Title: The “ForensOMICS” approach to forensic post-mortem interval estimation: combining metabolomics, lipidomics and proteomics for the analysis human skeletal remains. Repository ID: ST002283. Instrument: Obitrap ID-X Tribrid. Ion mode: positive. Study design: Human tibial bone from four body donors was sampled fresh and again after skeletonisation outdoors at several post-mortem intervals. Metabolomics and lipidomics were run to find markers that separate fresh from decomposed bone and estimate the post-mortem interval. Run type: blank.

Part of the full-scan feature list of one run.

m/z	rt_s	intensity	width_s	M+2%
519.711	720	2.6e5	2	-
569.069	720	2.1e5	2	-
642.112	720	1.8e5	4	-
429.319	720	1.7e5	1	-
888.612	720	1.7e5	15	-
898.785	723	3.6e5	11	-
822.573	723	3.3e5	5	-
815.077	723	3.1e5	2	-
888.111	723	2.8e5	2	-
627.102	723	2.4e5	5	-
583.744	723	2.0e5	1	-
881.116	723	1.7e5	3	-
495.024	723	1.7e5	3	-
782.723	723	4.6e5	30	-
436.400	723	2.3e5	6	-
926.814	723	2.0e5	12	-
932.137	723	1.7e5	3	-
539.719	725	2.1e5	3	-
1185.847	726	1.9e5	6	-
727.527	727	1.9e5	3	-
583.410	728	3.4e5	5	-
536.404	728	2.1e5	6	-
537.677	728	1.7e5	1	-
514.376	730	1.7e5	9	-
636.446	730	3.9e5	8	-
528.438	731	3.2e5	4	-
783.726	731	2.9e5	23	-
487.361	731	2.7e5	1	-
704.543	731	2.7e5	2	-
531.387	731	2.5e5	2	-
642.444	731	2.3e5	4	-
473.345	731	2.3e5	2	-
575.413	731	2.1e5	1	-
906.699	731	2.0e5	1	-
908.650	731	2.0e5	1	-
798.745	738	2.1e5	7	-
881.116	738	1.8e5	4	-
504.702	738	2.5e5	2	-
673.529	738	2.3e5	2	-
666.131	738	2.4e5	3	-
429.319	738	2.0e5	2	-
773.537	738	1.7e5	7	-
379.014	738	3.9e5	2	-
924.641	740	2.5e5	3	-
504.368	740	2.5e5	3	-
578.414	740	4.7e5	1	-
665.420	740	2.2e5	2	-
510.366	740	2.0e5	6	-
709.446	740	1.8e5	6	-
731.494	740	1.7e5	5	-
680.807	741	2.1e5	3	-
510.034	741	2.4e5	4	-
583.076	741	4.2e5	1	-
859.104	741	2.1e5	5	-
580.931	742	1.7e5	12	-
849.773	743	2.9e5	5	-
656.454	744	1.8e5	4	-
877.803	744	2.3e5	5	-
946.654	744	1.9e5	5	-
797.742	745	4.8e5	27	-
848.769	745	4.7e5	7	-
900.801	745	4.5e5	9	-
822.754	745	3.0e5	6	-
443.336	745	3.0e5	1	-
850.783	745	2.8e5	7	-
945.651	745	2.4e5	2	-
874.785	745	4.7e5	8	-
902.814	745	4.3e5	6	-
876.799	745	3.7e5	6	-
880.615	745	3.2e5	5	-
569.069	745	2.4e5	2	-
835.618	745	1.8e5	10	-
928.832	746	2.7e5	14	-
801.062	746	1.8e5	2	-
839.788	747	4.0e5	21	-
929.835	747	1.7e5	14	-
844.586	747	2.8e5	2	-
608.098	749	2.0e5	2	-
812.760	749	2.0e5	11	-
695.482	749	1.8e5	10	-
903.129	749	1.7e5	10	-
1101.960	750	1.9e5	4	-
519.712	750	1.9e5	1	-
554.463	751	2.1e5	2	-
506.393	751	2.5e5	5	-
1100.956	751	2.0e5	4	-
876.799	752	5.4e5	1	-
923.637	753	3.0e5	13	-
932.137	753	1.7e5	3	-
568.401	758	4.8e5	4	-
473.345	758	1.8e5	2	-
771.051	758	5.5e5	3	-
563.737	758	5.3e5	1	-
1052.765	758	5.3e5	2	-
760.578	758	5.1e5	1	-
640.536	758	5.0e5	1	-
395.357	758	4.9e5	1	-
733.551	758	4.9e5	1	-
488.359	758	4.9e5	1	-
476.307	758	4.6e5	1	-
